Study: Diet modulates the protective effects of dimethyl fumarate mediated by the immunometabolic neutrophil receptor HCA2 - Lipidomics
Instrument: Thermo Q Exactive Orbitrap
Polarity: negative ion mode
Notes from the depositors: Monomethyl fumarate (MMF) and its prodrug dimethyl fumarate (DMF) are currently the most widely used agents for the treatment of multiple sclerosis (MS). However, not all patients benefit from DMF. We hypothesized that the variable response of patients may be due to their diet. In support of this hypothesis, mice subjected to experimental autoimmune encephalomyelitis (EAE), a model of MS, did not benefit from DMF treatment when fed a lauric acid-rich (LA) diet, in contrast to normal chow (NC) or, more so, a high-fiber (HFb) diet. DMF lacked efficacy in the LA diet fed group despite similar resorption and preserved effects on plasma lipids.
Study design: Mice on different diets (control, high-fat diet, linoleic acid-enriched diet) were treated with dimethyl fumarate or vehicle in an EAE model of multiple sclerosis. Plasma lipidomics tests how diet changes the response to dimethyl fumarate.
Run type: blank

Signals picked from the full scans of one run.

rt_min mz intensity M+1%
14.55 730.861 2.2e4 -
14.55 654.858 2.1e4 -
14.55 462.879 2.0e4 -
14.57 724.416 3.3e4 -
14.57 692.384 3.1e4 -
14.57 543.443 2.3e4 -
14.59 513.433 2.8e4 37
14.88 540.823 2.2e4 -
14.88 608.811 2.2e4 -
14.88 472.835 2.0e4 -
14.88 676.399 2.0e4 -
14.88 676.799 1.8e4 -
15.12 750.444 4.3e4 49
15.12 704.438 3.2e4 43
15.19 654.551 1.9e4 -
15.24 726.629 2.7e4 59
15.27 680.623 5.7e4 44
15.27 716.600 1.8e4 51
15.32 1397.350 2.4e4 84
15.34 691.570 7.7e4 51
15.34 512.801 3.7e4 -
15.34 498.786 3.6e4 -
15.34 352.854 2.1e4 -
15.48 765.607 3.2e4 54
15.61 945.828 2.2e4 -
15.63 1054.782 4.1e4 -
15.63 802.485 3.8e4 -
15.66 1078.827 4.5e4 -
15.66 870.805 3.8e4 -
15.66 527.771 3.6e4 -
15.66 636.828 3.4e4 -
15.66 956.867 2.7e4 -
15.66 807.879 2.5e4 -
15.66 752.819 2.3e4 -
15.66 836.887 2.0e4 -
15.68 1064.812 5.7e4 -
15.68 864.836 5.1e4 -
15.68 848.866 4.2e4 -
15.68 786.845 4.2e4 -
15.68 496.949 3.7e4 -
15.68 1365.972 3.6e4 -
15.68 892.454 3.3e4 -
15.68 902.838 3.0e4 -
15.68 746.887 2.4e4 -
15.70 734.500 5.8e4 106
15.70 524.897 5.4e4 -
15.70 553.802 3.5e4 -
15.70 497.167 3.3e4 -
15.70 1146.815 3.0e4 -
15.70 735.502 2.9e4 -
15.70 776.817 2.4e4 -
15.70 539.789 2.1e4 -
15.70 374.906 2.0e4 -
15.70 889.487 2.0e4 -
15.72 673.377 6.8e4 -
15.72 394.891 5.8e4 -
15.72 884.818 5.2e4 -
15.72 663.348 5.0e4 53
15.72 816.832 5.0e4 -
15.72 612.869 5.0e4 -
15.72 802.817 4.6e4 -
15.72 544.882 3.6e4 -
15.72 481.464 2.4e4 -
15.72 1200.785 2.3e4 -
15.75 824.469 1.8e4 -
15.79 627.561 3.0e4 37
15.79 722.846 2.1e4 -
15.81 591.585 3.5e4 46
15.84 498.785 2.1e4 -
15.94 608.811 2.2e4 -
15.94 540.823 2.2e4 -
15.94 676.799 2.2e4 -
15.94 472.836 2.1e4 -
16.04 676.400 4.1e4 39
16.04 648.369 3.1e4 50
16.04 686.429 2.8e4 52
16.04 658.397 2.4e4 -
16.04 352.855 2.2e4 -
16.04 704.431 1.9e4 -
16.04 714.460 1.9e4 -
16.07 498.787 3.4e4 -
16.07 512.802 2.7e4 -
16.07 664.629 1.9e4 57
16.09 710.635 2.6e4 48
16.11 740.645 1.8e4 61
16.13 694.639 3.6e4 49
16.15 541.465 4.9e4 37
16.20 714.630 1.9e4 43
16.23 668.623 3.4e4 42
16.27 731.566 3.5e4 54
16.49 557.496 2.0e4 -
16.59 541.465 2.5e4 49
16.63 729.550 5.7e4 64
16.69 1545.390 2.0e4 89
16.79 676.799 2.1e4 -
16.79 472.835 1.8e4 -
16.81 744.632 2.5e4 72
16.81 648.368 2.3e4 34
16.81 658.397 1.9e4 -
16.81 352.855 1.8e4 -
16.84 708.655 7.8e4 46
16.84 754.661 4.4e4 46
16.84 495.480 1.8e4 40
16.89 682.639 6.0e4 48
16.89 728.645 3.0e4 50
17.14 512.801 1.8e4 -
17.16 1618.407 2.0e4 149
17.16 1636.397 1.7e4 52
17.29 745.545 1.8e4 -
17.38 666.644 3.3e4 46
17.38 722.670 2.9e4 44
17.40 712.650 2.3e4 46
17.43 472.835 2.2e4 -
17.45 738.665 3.9e4 45
17.45 664.628 2.1e4 47
17.45 692.659 1.9e4 43
17.50 696.654 3.2e4 48
17.58 509.496 2.3e4 -
17.58 676.799 2.0e4 -
17.74 626.362 6.5e4 44
17.76 1306.642 2.4e4 77
17.90 736.686 5.1e4 41
17.90 782.692 2.8e4 66
17.98 1767.442 1.8e4 108
18.00 748.846 4.6e4 -
18.00 756.676 3.1e4 59
18.00 680.659 2.5e4 42
18.02 394.892 5.2e4 -
18.02 408.907 2.8e4 -
18.02 540.823 2.1e4 -
18.05 598.855 7.2e4 14
18.05 530.867 3.9e4 -
18.05 759.633 3.0e4 44
18.05 544.883 2.9e4 -
18.05 608.811 1.9e4 -
18.07 710.670 6.2e4 57
18.12 701.555 2.5e4 38
18.14 1006.782 1.8e4 -
18.30 523.511 2.1e4 -
18.30 1841.464 1.8e4 106
18.34 696.654 1.9e4 -
18.43 733.617 2.8e4 -
18.43 409.312 2.6e4 -
18.48 694.674 4.3e4 46
18.48 740.681 3.5e4 56
18.50 724.685 4.4e4 52
18.50 770.691 2.5e4 47
18.52 666.843 7.3e4 -
18.52 692.658 2.0e4 -
18.55 766.696 2.8e4 -
18.59 1915.481 2.0e4 101
18.68 673.522 1.9e4 43
18.73 945.677 2.7e4 69
18.75 537.527 2.5e4 -
18.84 734.830 6.2e4 19
18.84 680.858 5.0e4 -
18.84 870.806 3.2e4 -
18.84 1109.896 3.0e4 -
18.86 648.367 4.8e4 42
18.89 754.695 2.8e4 51
18.89 462.880 1.9e4 -
18.91 802.818 4.4e4 -
18.91 884.821 3.1e4 -
18.91 1108.894 3.0e4 -
18.91 938.795 2.4e4 -
18.91 959.751 2.4e4 71
18.91 659.398 1.8e4 -
18.93 816.834 4.4e4 -
18.93 708.690 2.5e4 46
18.96 738.700 7.8e4 57
18.96 784.706 4.0e4 65
18.98 774.677 2.1e4 62
19.02 658.395 3.9e4 -
19.02 1099.870 2.2e4 69
19.05 551.542 2.5e4 -
19.07 731.601 5.1e4 60
19.34 722.705 6.7e4 43
19.34 724.684 2.7e4 66
19.34 1098.866 2.6e4 -
19.34 758.682 2.5e4 60
19.36 768.711 6.8e4 53
19.36 794.727 3.9e4 57
19.38 720.689 2.4e4 52
19.38 785.701 2.3e4 57
19.40 752.715 4.1e4 56
19.40 798.721 2.1e4 -
19.49 1088.783 1.9e4 -
19.51 1020.795 1.8e4 -
19.67 1102.794 1.8e4 -
19.69 738.700 2.9e4 -
19.74 736.720 4.1e4 58
19.74 772.697 1.8e4 -
19.76 782.726 4.8e4 62
19.76 565.558 3.1e4 41
19.76 812.738 2.7e4 55
19.76 808.742 1.7e4 -
19.78 766.731 5.2e4 55
19.81 750.700 2.5e4 45
19.83 1082.812 1.8e4 -
20.02 1034.806 2.0e4 -
